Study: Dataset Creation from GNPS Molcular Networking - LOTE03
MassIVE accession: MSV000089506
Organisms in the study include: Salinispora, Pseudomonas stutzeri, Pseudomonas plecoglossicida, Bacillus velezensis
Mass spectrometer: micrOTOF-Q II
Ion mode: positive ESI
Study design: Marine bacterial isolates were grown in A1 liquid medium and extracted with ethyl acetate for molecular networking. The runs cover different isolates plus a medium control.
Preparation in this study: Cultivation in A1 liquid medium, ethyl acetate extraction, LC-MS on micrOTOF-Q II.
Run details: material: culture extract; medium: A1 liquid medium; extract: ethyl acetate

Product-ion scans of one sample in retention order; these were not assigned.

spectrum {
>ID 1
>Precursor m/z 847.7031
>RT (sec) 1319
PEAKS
m_z 847.6965, i 1000 | m_z 372.1647, i 39 | m_z 830.6721, i 39 | m_z 371.1859, i 38 | m_z 535.2894, i 38 |
m_z 534.3058, i 37 | m_z 299.2510, i 33 | m_z 479.3242, i 33 | m_z 831.7170, i 31 | m_z 533.3297, i 24
}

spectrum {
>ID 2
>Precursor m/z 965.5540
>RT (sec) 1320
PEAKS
m_z 337.1762, i 1000 | m_z 338.1876, i 534 | m_z 652.3670, i 182 | m_z 651.3646, i 129 | m_z 339.1946, i 85 |
m_z 653.3708, i 56 | m_z 378.2039, i 42
}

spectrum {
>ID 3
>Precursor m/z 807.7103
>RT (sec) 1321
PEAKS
m_z 479.3328, i 1000 | m_z 371.2559, i 506 | m_z 353.2484, i 339 | m_z 443.3132, i 197 | m_z 480.3333, i 132 |
m_z 461.3306, i 127 | m_z 335.2289, i 115 | m_z 354.2491, i 88 | m_z 315.1998, i 77 | m_z 496.3608, i 76
}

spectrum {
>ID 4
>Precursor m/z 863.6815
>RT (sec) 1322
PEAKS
m_z 846.6992, i 1000 | m_z 501.3237, i 663 | m_z 863.6744, i 650 | m_z 475.1679, i 497 | m_z 721.3559, i 465 |
m_z 299.2344, i 401 | m_z 551.2195, i 395 | m_z 811.6625, i 395 | m_z 387.2272, i 369 | m_z 388.1456, i 363
}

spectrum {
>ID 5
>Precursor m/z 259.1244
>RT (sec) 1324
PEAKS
m_z 130.0625, i 1000 | m_z 259.1216, i 680 | m_z 103.0493, i 444 | m_z 115.0483, i 147 | m_z 256.0871, i 60 |
m_z 257.1032, i 59 | m_z 117.0555, i 49 | m_z 116.0638, i 46 | m_z 102.0456, i 43 | m_z 142.0615, i 40
}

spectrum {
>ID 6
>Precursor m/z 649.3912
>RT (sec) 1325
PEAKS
m_z 337.1739, i 1000 | m_z 613.3558, i 392 | m_z 338.2066, i 316 | m_z 333.2072, i 195 | m_z 315.1996, i 158 |
m_z 335.2248, i 141 | m_z 614.3732, i 84 | m_z 647.2866, i 81 | m_z 632.3924, i 73 | m_z 508.4659, i 68
}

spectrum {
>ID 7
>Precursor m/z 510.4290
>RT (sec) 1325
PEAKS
m_z 510.4246, i 1000 | m_z 380.3293, i 543 | m_z 381.3391, i 162 | m_z 98.0905, i 144 | m_z 315.1874, i 87 |
m_z 439.3010, i 41 | m_z 389.1519, i 40 | m_z 355.2511, i 36 | m_z 382.3356, i 35 | m_z 477.2756, i 35
}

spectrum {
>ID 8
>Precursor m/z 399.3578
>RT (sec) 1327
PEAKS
m_z 381.3202, i 1000 | m_z 105.0628, i 804 | m_z 365.2270, i 609 | m_z 382.3092, i 609 | m_z 350.1924, i 601 |
m_z 363.2888, i 586 | m_z 397.2389, i 556 | m_z 109.0919, i 541 | m_z 107.0883, i 526 | m_z 380.3178, i 526
}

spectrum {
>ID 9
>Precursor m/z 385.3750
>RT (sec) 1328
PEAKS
m_z 324.3262, i 1000 | m_z 325.3324, i 256 | m_z 91.0437, i 92 | m_z 297.2796, i 74 | m_z 291.2154, i 72 |
m_z 370.2285, i 54 | m_z 351.1876, i 54 | m_z 326.3227, i 51 | m_z 383.3530, i 50 | m_z 369.2333, i 49
}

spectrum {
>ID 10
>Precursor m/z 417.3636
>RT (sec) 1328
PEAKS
m_z 369.2307, i 1000 | m_z 105.0591, i 838 | m_z 370.2357, i 829 | m_z 381.2571, i 703 | m_z 295.2238, i 694 |
m_z 401.2349, i 648 | m_z 281.0767, i 568 | m_z 383.2624, i 568 | m_z 365.3161, i 558 | m_z 400.2006, i 468
}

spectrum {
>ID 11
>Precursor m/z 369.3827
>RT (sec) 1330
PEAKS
m_z 369.3809, i 1000 | m_z 324.3234, i 563 | m_z 325.3289, i 101 | m_z 105.0689, i 35
}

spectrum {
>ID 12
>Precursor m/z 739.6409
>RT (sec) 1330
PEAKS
m_z 613.5667, i 1000 | m_z 614.5652, i 476 | m_z 121.0989, i 144 | m_z 109.0997, i 139 | m_z 737.5132, i 139 |
m_z 95.0775, i 132 | m_z 615.5887, i 119 | m_z 737.3292, i 105 | m_z 489.4576, i 102 | m_z 631.5858, i 99
}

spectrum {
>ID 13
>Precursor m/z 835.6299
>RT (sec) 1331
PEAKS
m_z 729.5552, i 1000 | m_z 95.0774, i 990 | m_z 728.5463, i 980 | m_z 387.2259, i 706 | m_z 785.7062, i 539 |
m_z 599.2848, i 529 | m_z 533.3002, i 510 | m_z 383.1031, i 490 | m_z 263.1137, i 480 | m_z 465.1637, i 480
}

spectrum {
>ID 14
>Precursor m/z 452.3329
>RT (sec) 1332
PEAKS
m_z 399.2895, i 1000 | m_z 400.2888, i 246 | m_z 381.2803, i 140 | m_z 353.2443, i 125 | m_z 335.2364, i 89 |
m_z 313.2770, i 79 | m_z 107.0778, i 56
}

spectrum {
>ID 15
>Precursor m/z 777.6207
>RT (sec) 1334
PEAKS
m_z 777.6163, i 1000 | m_z 759.6026, i 302 | m_z 335.2161, i 164 | m_z 605.5430, i 159 | m_z 317.1983, i 156 |
m_z 410.1285, i 133 | m_z 355.2663, i 122 | m_z 354.1897, i 92 | m_z 373.1332, i 92 | m_z 356.2579, i 90
}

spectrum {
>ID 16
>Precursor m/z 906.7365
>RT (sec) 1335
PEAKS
m_z 800.6964, i 1000 | m_z 488.2679, i 804 | m_z 473.2410, i 711 | m_z 476.2767, i 670 | m_z 289.1908, i 577 |
m_z 578.5245, i 557 | m_z 794.4661, i 526 | m_z 459.3208, i 516 | m_z 781.6652, i 495 | m_z 474.2995, i 474
}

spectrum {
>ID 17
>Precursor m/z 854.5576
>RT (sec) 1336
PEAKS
m_z 838.5234, i 1000 | m_z 371.2509, i 604 | m_z 370.2424, i 511 | m_z 369.2278, i 483 | m_z 839.5038, i 304 |
m_z 353.2459, i 298 | m_z 351.2199, i 269 | m_z 837.5255, i 255 | m_z 352.2341, i 248 | m_z 372.2731, i 203
}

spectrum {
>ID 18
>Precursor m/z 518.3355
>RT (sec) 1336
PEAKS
m_z 500.3149, i 1000 | m_z 482.3161, i 663 | m_z 501.3138, i 329 | m_z 483.3288, i 259 | m_z 464.3207, i 221 |
m_z 371.2574, i 187 | m_z 130.0603, i 130 | m_z 353.2396, i 102 | m_z 119.0787, i 73 | m_z 502.3152, i 69
}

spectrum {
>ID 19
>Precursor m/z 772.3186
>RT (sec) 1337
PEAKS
m_z 641.2363, i 1000 | m_z 597.2435, i 893 | m_z 642.2523, i 629 | m_z 603.5357, i 556 | m_z 348.1456, i 551 |
m_z 466.1769, i 551 | m_z 256.1240, i 449 | m_z 330.1221, i 376 | m_z 350.1726, i 360 | m_z 455.1962, i 354
}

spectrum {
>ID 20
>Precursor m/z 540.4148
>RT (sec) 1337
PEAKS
m_z 371.2536, i 1000 | m_z 353.2381, i 739 | m_z 355.2675, i 734 | m_z 372.2578, i 288 | m_z 373.2697, i 283 |
m_z 487.3321, i 204 | m_z 485.3323, i 200 | m_z 503.3333, i 186 | m_z 351.2198, i 169 | m_z 354.2370, i 169
}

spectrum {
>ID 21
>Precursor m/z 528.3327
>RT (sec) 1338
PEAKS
m_z 355.2618, i 1000 | m_z 356.2665, i 253 | m_z 373.2687, i 218 | m_z 357.2675, i 64 | m_z 528.3303, i 60 |
m_z 105.0680, i 48 | m_z 475.2790, i 45
}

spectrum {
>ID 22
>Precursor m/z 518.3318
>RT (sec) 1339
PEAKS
m_z 500.3113, i 1000 | m_z 482.3135, i 529 | m_z 501.3297, i 246 | m_z 483.3130, i 205 | m_z 130.0639, i 150 |
m_z 464.3093, i 140 | m_z 484.3383, i 95 | m_z 371.2498, i 77 | m_z 502.3004, i 62 | m_z 355.2675, i 61
}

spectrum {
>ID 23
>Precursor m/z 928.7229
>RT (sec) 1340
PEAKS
m_z 339.2856, i 1000 | m_z 451.3270, i 808 | m_z 533.2845, i 539 | m_z 563.3182, i 539 | m_z 518.3238, i 500 |
m_z 874.4005, i 471 | m_z 275.1306, i 461 | m_z 349.0582, i 461 | m_z 516.8367, i 461 | m_z 833.7322, i 461
}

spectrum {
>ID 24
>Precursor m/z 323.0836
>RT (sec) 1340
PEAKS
m_z 323.0869, i 1000 | m_z 305.0739, i 650 | m_z 287.1993, i 248 | m_z 262.0554, i 239 | m_z 275.2008, i 239 |
m_z 321.2310, i 207 | m_z 273.1901, i 204 | m_z 305.1992, i 201 | m_z 257.0836, i 169 | m_z 306.2364, i 166
}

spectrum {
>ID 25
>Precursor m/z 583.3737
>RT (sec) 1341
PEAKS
m_z 355.2616, i 1000 | m_z 373.2713, i 379 | m_z 356.2664, i 192 | m_z 374.2781, i 109 | m_z 337.2499, i 45
}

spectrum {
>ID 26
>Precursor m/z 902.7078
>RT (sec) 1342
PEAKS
m_z 589.3375, i 1000 | m_z 831.6606, i 525 | m_z 763.6183, i 433 | m_z 588.3328, i 428 | m_z 798.6643, i 388 |
m_z 850.6360, i 365 | m_z 832.6635, i 344 | m_z 764.6409, i 283 | m_z 414.2618, i 273 | m_z 867.6743, i 255
}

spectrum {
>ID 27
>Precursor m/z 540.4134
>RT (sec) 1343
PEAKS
m_z 353.2464, i 1000 | m_z 371.2491, i 407 | m_z 354.2434, i 167 | m_z 372.2585, i 154 | m_z 355.2590, i 84 |
m_z 523.3867, i 80 | m_z 335.2462, i 51 | m_z 373.2747, i 50 | m_z 387.2583, i 48 | m_z 424.1661, i 45
}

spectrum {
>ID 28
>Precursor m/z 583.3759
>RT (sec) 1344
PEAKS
m_z 355.2625, i 1000 | m_z 373.2718, i 362 | m_z 356.2634, i 276 | m_z 374.2743, i 105 | m_z 130.0618, i 70 |
m_z 337.2467, i 51
}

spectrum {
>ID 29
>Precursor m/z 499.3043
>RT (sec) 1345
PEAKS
m_z 463.2802, i 1000 | m_z 464.2832, i 629 | m_z 482.4579, i 513 | m_z 445.2679, i 425 | m_z 105.0646, i 358 |
m_z 353.2396, i 318 | m_z 301.2305, i 269 | m_z 481.2903, i 255 | m_z 335.2238, i 209 | m_z 427.2646, i 194
}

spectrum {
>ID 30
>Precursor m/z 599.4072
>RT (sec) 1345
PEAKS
m_z 581.3920, i 1000 | m_z 563.3759, i 673 | m_z 582.3934, i 345 | m_z 355.2634, i 148 | m_z 564.3849, i 134 |
m_z 337.2524, i 109 | m_z 583.3934, i 89 | m_z 597.3471, i 49 | m_z 356.2794, i 46 | m_z 544.3214, i 46
}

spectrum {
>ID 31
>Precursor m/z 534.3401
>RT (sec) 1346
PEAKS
m_z 499.3054, i 1000 | m_z 371.2554, i 863 | m_z 463.2837, i 503 | m_z 500.3038, i 376 | m_z 353.2435, i 349 |
m_z 372.2665, i 233 | m_z 481.2888, i 169 | m_z 464.2871, i 157 | m_z 355.2606, i 134 | m_z 111.0452, i 90
}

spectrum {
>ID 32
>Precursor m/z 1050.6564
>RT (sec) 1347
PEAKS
m_z 499.3029, i 1000 | m_z 371.2597, i 602 | m_z 534.3424, i 423 | m_z 500.3084, i 399 | m_z 463.2772, i 365 |
m_z 813.5505, i 222 | m_z 353.2518, i 212 | m_z 535.3336, i 152 | m_z 372.2557, i 147 | m_z 517.3105, i 128
}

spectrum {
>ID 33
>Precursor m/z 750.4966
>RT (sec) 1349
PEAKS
m_z 750.4858, i 1000 | m_z 733.4775, i 287 | m_z 539.3016, i 218 | m_z 748.5696, i 215 | m_z 599.3383, i 127 |
m_z 319.2280, i 126 | m_z 326.1674, i 116 | m_z 275.1742, i 111 | m_z 355.2643, i 102 | m_z 734.4666, i 94
}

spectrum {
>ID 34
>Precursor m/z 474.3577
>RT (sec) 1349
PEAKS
m_z 474.3556, i 1000 | m_z 338.3051, i 253 | m_z 414.3315, i 237 | m_z 456.3718, i 223 | m_z 415.3342, i 190 |
m_z 275.1933, i 184 | m_z 105.0601, i 175 | m_z 91.0452, i 173 | m_z 301.1977, i 170 | m_z 397.3217, i 154
}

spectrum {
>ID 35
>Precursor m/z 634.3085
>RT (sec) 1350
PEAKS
m_z 341.1611, i 1000 | m_z 359.1708, i 934 | m_z 431.2000, i 909 | m_z 345.1581, i 806 | m_z 617.2650, i 626 |
m_z 597.3682, i 587 | m_z 327.1432, i 485 | m_z 445.1993, i 429 | m_z 598.3476, i 429 | m_z 632.3139, i 391
}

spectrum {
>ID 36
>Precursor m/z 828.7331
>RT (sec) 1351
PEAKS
m_z 355.2755, i 1000 | m_z 702.6535, i 843 | m_z 720.6710, i 661 | m_z 570.2590, i 652 | m_z 387.2363, i 617 |
m_z 453.2479, i 617 | m_z 479.4059, i 591 | m_z 541.2682, i 530 | m_z 405.2159, i 522 | m_z 399.3318, i 487
}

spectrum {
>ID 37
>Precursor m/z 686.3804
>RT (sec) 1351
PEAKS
m_z 494.2906, i 1000 | m_z 495.2867, i 387 | m_z 284.1634, i 204 | m_z 319.2217, i 176 | m_z 330.1664, i 173 |
m_z 492.2714, i 63 | m_z 320.2267, i 60 | m_z 285.1635, i 58 | m_z 307.1922, i 49 | m_z 331.1725, i 44
}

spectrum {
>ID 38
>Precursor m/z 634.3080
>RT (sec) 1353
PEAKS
m_z 634.2999, i 1000 | m_z 345.1512, i 989 | m_z 597.3610, i 721 | m_z 359.1620, i 662 | m_z 341.1618, i 638 |
m_z 327.1400, i 592 | m_z 617.2657, i 521 | m_z 342.1512, i 402 | m_z 615.3791, i 391 | m_z 517.2291, i 310
}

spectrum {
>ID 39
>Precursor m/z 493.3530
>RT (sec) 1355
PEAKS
m_z 371.2551, i 1000 | m_z 353.2497, i 725 | m_z 355.2642, i 567 | m_z 335.2341, i 395 | m_z 372.2610, i 289 |
m_z 354.2529, i 183 | m_z 356.2658, i 182 | m_z 300.1978, i 169 | m_z 457.3232, i 125 | m_z 493.3476, i 120
}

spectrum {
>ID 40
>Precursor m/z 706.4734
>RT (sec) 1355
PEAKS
m_z 706.4692, i 1000 | m_z 689.4355, i 331 | m_z 704.4238, i 233 | m_z 703.3702, i 211 | m_z 355.2606, i 199 |
m_z 371.2605, i 152 | m_z 356.2669, i 138 | m_z 373.1491, i 135 | m_z 563.4979, i 122 | m_z 690.4426, i 116
}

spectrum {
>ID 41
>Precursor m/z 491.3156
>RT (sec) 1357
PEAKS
m_z 355.2617, i 1000 | m_z 371.2552, i 249 | m_z 356.2661, i 240 | m_z 491.3123, i 200 | m_z 353.2427, i 138 |
m_z 105.0636, i 107 | m_z 337.2481, i 81 | m_z 354.2544, i 73 | m_z 335.2258, i 65 | m_z 91.0494, i 60
}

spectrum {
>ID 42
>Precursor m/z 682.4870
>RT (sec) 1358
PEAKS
m_z 355.2624, i 1000 | m_z 471.3090, i 367 | m_z 356.2646, i 273 | m_z 373.2745, i 145 | m_z 489.3299, i 92 |
m_z 472.3109, i 83 | m_z 611.4242, i 78 | m_z 337.2450, i 57 | m_z 549.3199, i 57 | m_z 107.0809, i 48
}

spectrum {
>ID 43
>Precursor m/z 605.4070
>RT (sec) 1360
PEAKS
m_z 589.3932, i 1000 | m_z 355.2678, i 990 | m_z 277.2122, i 818 | m_z 397.2390, i 631 | m_z 603.3046, i 617 |
m_z 353.2148, i 564 | m_z 133.0922, i 545 | m_z 321.2285, i 502 | m_z 381.1406, i 493 | m_z 319.2097, i 455
}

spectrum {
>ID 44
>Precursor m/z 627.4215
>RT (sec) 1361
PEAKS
m_z 355.2606, i 1000 | m_z 572.3364, i 506 | m_z 625.3118, i 500 | m_z 579.3083, i 429 | m_z 608.3644, i 345 |
m_z 309.1846, i 299 | m_z 574.3467, i 277 | m_z 277.2032, i 254 | m_z 610.3428, i 254 | m_z 450.2553, i 232
}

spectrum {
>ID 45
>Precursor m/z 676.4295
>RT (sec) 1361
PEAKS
m_z 676.4213, i 1000 | m_z 355.2653, i 516 | m_z 535.4583, i 317 | m_z 659.3346, i 219 | m_z 660.4088, i 214 |
m_z 641.3650, i 161 | m_z 536.4796, i 156 | m_z 373.2679, i 125 | m_z 307.1917, i 111 | m_z 279.1332, i 106
}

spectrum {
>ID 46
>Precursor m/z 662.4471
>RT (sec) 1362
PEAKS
m_z 523.4659, i 1000 | m_z 355.2516, i 350 | m_z 524.4673, i 302 | m_z 645.4036, i 187 | m_z 646.3668, i 151 |
m_z 356.2631, i 144 | m_z 592.4134, i 144 | m_z 469.2369, i 132 | m_z 647.4156, i 122 | m_z 501.2901, i 121
}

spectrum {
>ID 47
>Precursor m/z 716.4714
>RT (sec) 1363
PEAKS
m_z 501.3711, i 1000 | m_z 502.3788, i 420 | m_z 519.3816, i 377 | m_z 365.3206, i 298 | m_z 520.3820, i 205 |
m_z 366.3129, i 91 | m_z 503.3794, i 76 | m_z 255.2077, i 60 | m_z 355.2476, i 49 | m_z 578.3040, i 41
}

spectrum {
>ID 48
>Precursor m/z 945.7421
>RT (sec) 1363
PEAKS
m_z 821.6932, i 1000 | m_z 492.2425, i 528 | m_z 839.6866, i 464 | m_z 838.6783, i 456 | m_z 820.6674, i 448 |
m_z 381.3605, i 424 | m_z 109.0961, i 408 | m_z 421.1010, i 384 | m_z 470.2361, i 368 | m_z 386.3604, i 360
}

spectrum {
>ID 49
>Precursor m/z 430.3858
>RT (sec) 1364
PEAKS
m_z 430.3849, i 1000 | m_z 311.2933, i 978 | m_z 312.2972, i 228
}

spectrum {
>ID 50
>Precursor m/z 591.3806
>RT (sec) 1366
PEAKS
m_z 555.3561, i 1000 | m_z 556.3580, i 388 | m_z 591.3719, i 266 | m_z 589.3271, i 231 | m_z 588.3305, i 207 |
m_z 573.3661, i 187 | m_z 353.2450, i 111 | m_z 496.3159, i 105 | m_z 557.3590, i 73 | m_z 497.3126, i 61
}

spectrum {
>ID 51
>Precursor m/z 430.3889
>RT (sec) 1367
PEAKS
m_z 430.3860, i 1000 | m_z 311.2921, i 888 | m_z 312.2949, i 221
}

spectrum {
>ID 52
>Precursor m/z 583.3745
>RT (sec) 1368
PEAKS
m_z 355.2629, i 1000 | m_z 356.2645, i 281 | m_z 373.2731, i 280 | m_z 583.3702, i 93 | m_z 130.0630, i 87 |
m_z 374.2762, i 80 | m_z 107.0825, i 45 | m_z 337.2503, i 41
}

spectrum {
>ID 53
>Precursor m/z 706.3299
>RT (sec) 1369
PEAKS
m_z 706.3257, i 1000 | m_z 431.1933, i 366 | m_z 345.1502, i 311 | m_z 327.1414, i 303 | m_z 689.3044, i 183 |
m_z 413.1800, i 176 | m_z 517.2286, i 115 | m_z 432.1930, i 109 | m_z 499.2146, i 94 | m_z 690.3057, i 73
}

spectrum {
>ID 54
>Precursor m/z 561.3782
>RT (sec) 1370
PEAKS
m_z 277.2117, i 1000 | m_z 321.2370, i 419 | m_z 91.0513, i 355 | m_z 121.0613, i 331 | m_z 133.0849, i 268 |
m_z 278.2172, i 264 | m_z 355.2545, i 238 | m_z 397.2445, i 217 | m_z 119.0819, i 209 | m_z 297.1558, i 198
}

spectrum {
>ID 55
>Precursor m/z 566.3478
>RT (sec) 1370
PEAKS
m_z 355.2625, i 1000 | m_z 356.2645, i 261 | m_z 373.2734, i 146 | m_z 130.0641, i 104 | m_z 337.2534, i 42 |
m_z 374.2763, i 42
}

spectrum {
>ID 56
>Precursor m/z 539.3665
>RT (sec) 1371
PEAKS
m_z 371.2583, i 1000 | m_z 353.2492, i 919 | m_z 277.2115, i 557 | m_z 389.2603, i 140 | m_z 278.2157, i 135 |
m_z 507.3052, i 130 | m_z 321.2365, i 111 | m_z 121.0697, i 88 | m_z 397.2340, i 87 | m_z 103.0487, i 83
}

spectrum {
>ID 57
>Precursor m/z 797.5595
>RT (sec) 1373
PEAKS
m_z 355.2609, i 1000 | m_z 373.2740, i 769 | m_z 761.5464, i 580 | m_z 371.2576, i 490 | m_z 762.5258, i 395 |
m_z 356.2665, i 350 | m_z 353.2486, i 273 | m_z 744.5153, i 230 | m_z 763.5381, i 185 | m_z 743.5196, i 142
}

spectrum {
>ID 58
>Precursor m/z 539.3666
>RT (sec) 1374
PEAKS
m_z 277.2147, i 1000 | m_z 353.2394, i 541 | m_z 121.0617, i 506 | m_z 371.2494, i 503 | m_z 321.2404, i 333 |
m_z 133.0840, i 261 | m_z 309.1853, i 233 | m_z 278.2188, i 212 | m_z 303.2339, i 163 | m_z 322.2501, i 161
}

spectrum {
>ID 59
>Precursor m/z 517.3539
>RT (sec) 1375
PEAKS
m_z 277.2137, i 1000 | m_z 121.0630, i 319 | m_z 515.2712, i 292 | m_z 278.2224, i 219 | m_z 91.0455, i 202 |
m_z 93.0612, i 190 | m_z 429.2429, i 172 | m_z 303.2368, i 169 | m_z 321.2434, i 168 | m_z 279.1733, i 153
}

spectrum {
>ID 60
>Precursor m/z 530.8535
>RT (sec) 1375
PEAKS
m_z 319.2258, i 1000 | m_z 277.2091, i 419 | m_z 494.4409, i 392 | m_z 529.3175, i 374 | m_z 513.3156, i 362 |
m_z 341.2426, i 360 | m_z 320.2289, i 302 | m_z 313.2166, i 296 | m_z 133.0616, i 288 | m_z 476.4681, i 246
}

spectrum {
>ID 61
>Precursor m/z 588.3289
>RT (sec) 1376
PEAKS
m_z 588.3323, i 1000 | m_z 355.2659, i 279 | m_z 356.2679, i 232 | m_z 415.2783, i 133 | m_z 357.2707, i 122 |
m_z 413.2610, i 111 | m_z 555.3639, i 86 | m_z 373.2741, i 55 | m_z 375.2622, i 54 | m_z 107.0836, i 33
}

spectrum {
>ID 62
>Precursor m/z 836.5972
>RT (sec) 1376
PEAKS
m_z 275.2592, i 1000 | m_z 819.5773, i 969 | m_z 529.3303, i 955 | m_z 820.5385, i 940 | m_z 499.3381, i 894 |
m_z 440.2156, i 879 | m_z 407.1659, i 742 | m_z 634.2026, i 742 | m_z 642.2283, i 742 | m_z 357.2442, i 712
}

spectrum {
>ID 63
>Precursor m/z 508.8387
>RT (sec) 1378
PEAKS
m_z 507.3156, i 1000 | m_z 353.2440, i 936 | m_z 506.3610, i 921 | m_z 121.0593, i 794 | m_z 277.2060, i 755 |
m_z 471.3305, i 667 | m_z 299.2314, i 632 | m_z 133.0832, i 623 | m_z 472.3130, i 623 | m_z 321.2479, i 583
}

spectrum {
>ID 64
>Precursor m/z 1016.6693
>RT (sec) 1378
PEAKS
m_z 1016.6711, i 1000 | m_z 277.2104, i 133 | m_z 583.3705, i 51 | m_z 278.2132, i 45 | m_z 355.2725, i 34 |
m_z 133.0894, i 31 | m_z 588.3282, i 30 | m_z 999.6422, i 28 | m_z 121.0597, i 27 | m_z 385.1809, i 24
}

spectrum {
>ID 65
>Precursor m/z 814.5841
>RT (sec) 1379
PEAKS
m_z 355.2632, i 1000 | m_z 373.2741, i 636 | m_z 356.2668, i 498 | m_z 798.5568, i 460 | m_z 374.2741, i 383 |
m_z 371.2562, i 218 | m_z 780.5262, i 194 | m_z 797.5508, i 187 | m_z 799.5462, i 180 | m_z 779.5343, i 144
}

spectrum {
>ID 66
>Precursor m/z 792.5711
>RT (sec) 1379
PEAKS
m_z 792.5666, i 1000 | m_z 605.5533, i 318 | m_z 603.5356, i 268 | m_z 604.5424, i 145 | m_z 775.5517, i 145 |
m_z 776.5351, i 136 | m_z 355.2698, i 130 | m_z 606.5753, i 81 | m_z 371.2639, i 62 | m_z 339.2827, i 54
}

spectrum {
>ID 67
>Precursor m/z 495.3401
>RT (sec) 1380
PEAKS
m_z 277.2143, i 1000 | m_z 133.0845, i 390 | m_z 121.0651, i 384 | m_z 278.2180, i 212 | m_z 321.2436, i 206 |
m_z 103.0488, i 197 | m_z 353.2211, i 191 | m_z 309.1799, i 163 | m_z 105.0620, i 129 | m_z 303.2303, i 129
}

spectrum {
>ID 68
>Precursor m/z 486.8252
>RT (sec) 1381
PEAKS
m_z 277.2180, i 1000 | m_z 485.2906, i 514 | m_z 91.0506, i 260 | m_z 121.0601, i 229 | m_z 117.0656, i 211 |
m_z 469.3170, i 201 | m_z 345.2139, i 192 | m_z 466.3743, i 172 | m_z 451.2410, i 167 | m_z 299.1677, i 165
}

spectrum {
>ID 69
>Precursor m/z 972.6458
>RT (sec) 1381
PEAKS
m_z 972.6492, i 1000 | m_z 277.2121, i 436 | m_z 956.6199, i 93 | m_z 121.0604, i 82 | m_z 134.0914, i 56 |
m_z 133.0874, i 54 | m_z 147.0818, i 47 | m_z 278.2041, i 46 | m_z 957.6426, i 46 | m_z 373.2596, i 42
}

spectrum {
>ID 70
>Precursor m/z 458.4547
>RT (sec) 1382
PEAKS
m_z 440.4417, i 1000 | m_z 458.4515, i 830 | m_z 422.4295, i 647 | m_z 423.4350, i 300 | m_z 441.4439, i 185 |
m_z 329.2210, i 134 | m_z 407.1263, i 126 | m_z 404.4266, i 86 | m_z 441.2730, i 59 | m_z 442.2764, i 56
}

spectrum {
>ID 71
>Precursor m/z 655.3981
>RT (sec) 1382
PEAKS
m_z 602.3411, i 1000 | m_z 545.5080, i 983 | m_z 620.3558, i 772 | m_z 371.2612, i 711 | m_z 353.2466, i 652 |
m_z 603.3766, i 472 | m_z 621.3623, i 458 | m_z 345.2091, i 448 | m_z 546.5028, i 432 | m_z 106.0723, i 279
}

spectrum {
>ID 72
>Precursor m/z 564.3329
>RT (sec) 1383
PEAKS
m_z 528.3099, i 1000 | m_z 564.3281, i 486 | m_z 529.3124, i 373 | m_z 546.3174, i 184 | m_z 301.2181, i 104 |
m_z 299.1960, i 96 | m_z 530.3115, i 81 | m_z 482.3040, i 61 | m_z 547.3239, i 57 | m_z 353.2420, i 46
}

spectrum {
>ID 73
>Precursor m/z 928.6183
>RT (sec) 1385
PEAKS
m_z 913.5874, i 1000 | m_z 912.5751, i 985 | m_z 277.2132, i 770 | m_z 564.2998, i 518 | m_z 278.2116, i 485 |
m_z 528.3160, i 358 | m_z 407.2168, i 292 | m_z 147.0796, i 274 | m_z 121.0609, i 263 | m_z 795.4766, i 255
}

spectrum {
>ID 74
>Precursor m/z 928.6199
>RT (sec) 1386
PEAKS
m_z 913.5927, i 1000 | m_z 278.2164, i 919 | m_z 277.2082, i 496 | m_z 914.5743, i 385 | m_z 912.5880, i 312 |
m_z 121.0628, i 292 | m_z 528.3159, i 290 | m_z 135.0299, i 164 | m_z 437.2383, i 159 | m_z 322.2390, i 150
}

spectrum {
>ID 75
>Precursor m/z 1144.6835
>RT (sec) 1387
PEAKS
m_z 564.3301, i 1000 | m_z 581.3576, i 649 | m_z 565.3349, i 422 | m_z 528.3092, i 406 | m_z 582.3600, i 250 |
m_z 1144.6799, i 193 | m_z 546.3192, i 175 | m_z 529.3118, i 159 | m_z 586.3118, i 114 | m_z 566.3362, i 87
}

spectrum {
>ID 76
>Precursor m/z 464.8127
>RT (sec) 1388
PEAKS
m_z 277.2088, i 1000 | m_z 91.0455, i 430 | m_z 367.2696, i 413 | m_z 321.2357, i 316 | m_z 463.3065, i 299 |
m_z 462.2487, i 277 | m_z 313.1399, i 257 | m_z 119.0575, i 218 | m_z 429.2307, i 212 | m_z 395.3323, i 201
}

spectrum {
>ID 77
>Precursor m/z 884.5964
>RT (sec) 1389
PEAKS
m_z 869.5784, i 1000 | m_z 868.5817, i 719 | m_z 278.2213, i 658 | m_z 884.5897, i 606 | m_z 870.5800, i 602 |
m_z 277.2237, i 396 | m_z 121.0612, i 292 | m_z 279.2124, i 268 | m_z 309.1807, i 199 | m_z 564.3160, i 169
}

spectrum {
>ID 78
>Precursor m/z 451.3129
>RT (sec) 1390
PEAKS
m_z 277.2133, i 1000 | m_z 121.0605, i 421 | m_z 397.3098, i 399 | m_z 133.0843, i 213 | m_z 278.2232, i 211 |
m_z 321.2386, i 205 | m_z 415.2569, i 147 | m_z 398.3217, i 141 | m_z 379.2986, i 124 | m_z 103.0478, i 116
}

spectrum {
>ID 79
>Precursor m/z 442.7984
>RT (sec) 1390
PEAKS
m_z 121.0615, i 1000 | m_z 277.2211, i 693 | m_z 91.0454, i 533 | m_z 395.1950, i 373 | m_z 426.2752, i 363 |
m_z 295.2041, i 354 | m_z 281.1776, i 349 | m_z 422.2546, i 344 | m_z 424.2794, i 340 | m_z 423.2788, i 335
}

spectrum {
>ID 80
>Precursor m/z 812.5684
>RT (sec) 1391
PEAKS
m_z 371.2546, i 1000 | m_z 796.5388, i 537 | m_z 372.2599, i 434 | m_z 353.2487, i 422 | m_z 354.2489, i 349 |
m_z 335.2294, i 304 | m_z 795.5327, i 259 | m_z 760.5189, i 249 | m_z 797.5411, i 157 | m_z 389.2661, i 156
}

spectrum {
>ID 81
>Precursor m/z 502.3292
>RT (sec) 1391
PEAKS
m_z 291.2328, i 1000 | m_z 277.2111, i 490 | m_z 103.0407, i 370 | m_z 467.2620, i 354 | m_z 458.2564, i 315 |
m_z 468.2742, i 280 | m_z 278.2332, i 265 | m_z 429.2302, i 265 | m_z 440.3121, i 261 | m_z 409.2437, i 245
}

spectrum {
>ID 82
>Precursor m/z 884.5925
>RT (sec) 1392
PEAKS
m_z 869.5623, i 1000 | m_z 278.2191, i 763 | m_z 277.2219, i 623 | m_z 868.5576, i 518 | m_z 870.5653, i 344 |
m_z 321.2346, i 301 | m_z 133.0872, i 217 | m_z 279.2157, i 207 | m_z 89.0576, i 200 | m_z 121.0663, i 182
}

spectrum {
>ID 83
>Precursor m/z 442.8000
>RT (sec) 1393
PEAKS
m_z 277.2136, i 1000 | m_z 135.0766, i 949 | m_z 441.2852, i 720 | m_z 103.0436, i 712 | m_z 385.2346, i 695 |
m_z 408.2122, i 695 | m_z 425.2580, i 644 | m_z 117.0655, i 576 | m_z 426.2446, i 542 | m_z 285.1361, i 534
}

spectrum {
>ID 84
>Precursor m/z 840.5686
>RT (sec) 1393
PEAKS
m_z 840.5656, i 1000 | m_z 824.5458, i 256 | m_z 823.5322, i 94 | m_z 277.2143, i 93 | m_z 825.5440, i 78 |
m_z 133.0837, i 47 | m_z 278.2133, i 39 | m_z 121.0593, i 35 | m_z 321.2440, i 19 | m_z 826.5529, i 17
}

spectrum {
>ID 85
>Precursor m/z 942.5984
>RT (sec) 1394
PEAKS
m_z 656.3077, i 1000 | m_z 103.0393, i 940 | m_z 586.3156, i 925 | m_z 493.3183, i 806 | m_z 871.5415, i 806 |
m_z 287.1422, i 746 | m_z 553.1387, i 687 | m_z 495.2051, i 672 | m_z 510.3614, i 657 | m_z 481.2825, i 642
}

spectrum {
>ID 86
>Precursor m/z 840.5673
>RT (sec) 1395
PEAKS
m_z 840.5665, i 1000 | m_z 824.5427, i 247 | m_z 277.2164, i 116 | m_z 823.5346, i 108 | m_z 825.5380, i 105 |
m_z 133.0829, i 65 | m_z 278.2169, i 58 | m_z 121.0643, i 43 | m_z 826.5372, i 22 | m_z 309.1933, i 19
}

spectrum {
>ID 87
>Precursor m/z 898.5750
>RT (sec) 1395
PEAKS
m_z 103.0320, i 1000 | m_z 278.2055, i 637 | m_z 458.4839, i 579 | m_z 277.2267, i 568 | m_z 898.5737, i 505 |
m_z 883.6025, i 379 | m_z 542.3271, i 337 | m_z 260.2063, i 290 | m_z 279.2068, i 284 | m_z 465.1643, i 268
}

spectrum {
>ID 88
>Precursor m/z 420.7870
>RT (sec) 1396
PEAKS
m_z 277.2156, i 1000 | m_z 419.2560, i 646 | m_z 387.2575, i 642 | m_z 121.0574, i 636 | m_z 105.0226, i 419 |
m_z 221.1114, i 394 | m_z 305.0587, i 338 | m_z 335.1905, i 338 | m_z 386.2505, i 258 | m_z 279.1355, i 252
}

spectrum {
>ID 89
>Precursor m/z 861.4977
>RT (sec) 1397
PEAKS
m_z 861.4949, i 1000 | m_z 537.4999, i 336 | m_z 403.2171, i 269 | m_z 545.2599, i 246 | m_z 474.2168, i 213 |
m_z 299.1442, i 205 | m_z 314.2784, i 202 | m_z 366.2472, i 172 | m_z 389.2402, i 172 | m_z 762.4554, i 172
}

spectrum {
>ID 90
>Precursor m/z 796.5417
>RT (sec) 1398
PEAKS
m_z 796.5395, i 1000 | m_z 779.5106, i 150 | m_z 780.5121, i 101 | m_z 277.2122, i 41 | m_z 781.5127, i 32 |
m_z 133.0822, i 24 | m_z 121.0621, i 19 | m_z 278.2148, i 18 | m_z 353.2155, i 12 | m_z 397.2397, i 11
}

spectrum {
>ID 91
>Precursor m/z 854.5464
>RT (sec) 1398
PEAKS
m_z 854.5471, i 1000 | m_z 103.0362, i 709 | m_z 838.5204, i 378 | m_z 355.2675, i 258 | m_z 277.2225, i 186 |
m_z 351.2252, i 174 | m_z 278.2188, i 171 | m_z 104.0310, i 131 | m_z 369.2365, i 130 | m_z 449.2780, i 129
}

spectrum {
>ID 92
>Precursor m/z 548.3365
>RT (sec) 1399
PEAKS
m_z 355.2623, i 1000 | m_z 130.0636, i 767 | m_z 337.2555, i 561 | m_z 373.2671, i 417 | m_z 356.2546, i 269 |
m_z 374.2744, i 122 | m_z 338.2653, i 97 | m_z 357.2711, i 87 | m_z 341.2099, i 75 | m_z 107.0747, i 64
}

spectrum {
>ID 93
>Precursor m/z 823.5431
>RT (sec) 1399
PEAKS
m_z 823.5523, i 1000 | m_z 277.2236, i 421 | m_z 365.2436, i 346 | m_z 485.2846, i 332 | m_z 754.5566, i 327 |
m_z 498.1468, i 323 | m_z 711.4310, i 308 | m_z 278.2233, i 271 | m_z 398.2430, i 266 | m_z 292.0239, i 252
}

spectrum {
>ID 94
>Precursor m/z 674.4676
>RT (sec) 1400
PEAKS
m_z 535.4695, i 1000 | m_z 657.4320, i 701 | m_z 536.4787, i 561 | m_z 103.0314, i 528 | m_z 355.2480, i 424 |
m_z 291.2421, i 310 | m_z 357.2013, i 304 | m_z 324.1873, i 263 | m_z 328.1360, i 221 | m_z 274.2234, i 218
}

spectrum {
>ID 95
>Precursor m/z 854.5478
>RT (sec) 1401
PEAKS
m_z 854.5482, i 1000 | m_z 103.0350, i 603 | m_z 355.2595, i 496 | m_z 838.5355, i 237 | m_z 277.2137, i 151 |
m_z 369.2390, i 131 | m_z 449.2634, i 104 | m_z 839.5292, i 86 | m_z 278.2131, i 76 | m_z 104.0378, i 75
}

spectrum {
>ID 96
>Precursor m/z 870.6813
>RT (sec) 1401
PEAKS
m_z 763.6233, i 1000 | m_z 764.6259, i 646 | m_z 781.6273, i 460 | m_z 800.6394, i 256 | m_z 799.6526, i 250 |
m_z 782.6339, i 206 | m_z 817.6419, i 200 | m_z 818.6579, i 191 | m_z 783.6349, i 189 | m_z 765.6231, i 184
}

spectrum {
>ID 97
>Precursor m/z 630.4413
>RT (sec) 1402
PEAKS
m_z 630.4377, i 1000 | m_z 613.4067, i 253 | m_z 103.0358, i 156 | m_z 473.2604, i 91 | m_z 323.1724, i 77 |
m_z 614.4044, i 77 | m_z 273.2419, i 40 | m_z 385.2122, i 40 | m_z 355.2654, i 36 | m_z 628.3423, i 33
}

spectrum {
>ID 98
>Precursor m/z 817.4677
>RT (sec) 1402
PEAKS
m_z 817.4738, i 1000 | m_z 504.2871, i 28 | m_z 482.2833, i 28 | m_z 547.4735, i 21 | m_z 511.3416, i 19 |
m_z 388.0957, i 18 | m_z 502.3668, i 18 | m_z 399.1772, i 17 | m_z 521.4268, i 17 | m_z 394.2378, i 16
}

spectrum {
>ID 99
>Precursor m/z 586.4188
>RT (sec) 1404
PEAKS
m_z 103.0358, i 1000 | m_z 569.3886, i 998 | m_z 429.2303, i 751 | m_z 570.3912, i 324 | m_z 105.0636, i 275 |
m_z 273.2400, i 263 | m_z 323.1726, i 201 | m_z 279.1371, i 130 | m_z 385.2162, i 124 | m_z 383.2303, i 122
}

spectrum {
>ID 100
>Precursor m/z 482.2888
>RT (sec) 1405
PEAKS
m_z 307.2245, i 1000 | m_z 109.0599, i 233 | m_z 308.2286, i 216 | m_z 327.1950, i 57 | m_z 119.0828, i 57 |
m_z 480.2559, i 57 | m_z 105.0691, i 50 | m_z 117.0697, i 48 | m_z 319.2351, i 47
}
